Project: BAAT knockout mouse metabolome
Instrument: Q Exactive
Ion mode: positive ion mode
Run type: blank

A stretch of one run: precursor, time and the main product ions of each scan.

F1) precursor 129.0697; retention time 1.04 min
M/Z:
55.054; 55.935; 59.930; 60.938; 67.935; 69.070; 69.934; 70.942; 70.958; 72.937; 77.941; 84.044; 87.944; 88.968; 90.948; 105.955; 106.979; 113.964; 114.971; 118.967; 119.975; 123.966
int:
2; 100; 36; 2; 2; 2; 6; 2; 3; 6; 2; 2; 3; 9; 4; 4; 2; 3; 26; 36; 2; 8

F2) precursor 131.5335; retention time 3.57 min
M/Z:
59.908; 69.070; 71.929; 72.937; 78.998; 86.096; 88.004; 90.948; 97.010; 103.991; 108.958; 113.964; 114.020; 115.964; 125.961
int:
1; 5; 2; 14; 2; 100; 12; 9; 12; 2; 2; 4; 2; 3; 2

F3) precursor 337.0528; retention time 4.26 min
M/Z:
116.917; 254.096; 255.079; 337.050
int:
5; 10; 68; 100

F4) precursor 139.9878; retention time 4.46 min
M/Z:
56.050; 57.935; 78.921; 91.046; 91.060; 98.051; 104.933; 116.972; 124.077
int:
4; 27; 4; 3; 8; 3; 4; 100; 3

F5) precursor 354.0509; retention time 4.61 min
M/Z:
50.990; 75.967; 106.144; 151.144; 255.081; 256.084; 271.075; 272.078; 273.089; 274.094; 349.018; 354.051
int:
2; 3; 3; 3; 5; 5; 31; 40; 6; 10; 3; 100

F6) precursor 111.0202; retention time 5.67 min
M/Z:
70.065; 83.060; 88.004; 95.039; 97.009; 98.904; 103.009
int:
100; 66; 77; 38; 82; 41; 40

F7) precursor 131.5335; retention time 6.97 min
M/Z:
69.070; 72.081; 79.114; 86.096; 88.004; 97.009; 102.993; 106.015; 115.964; 116.972
int:
3; 4; 2; 100; 36; 49; 2; 7; 12; 4

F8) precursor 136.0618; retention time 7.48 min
M/Z:
118.065; 136.062
int:
12; 100
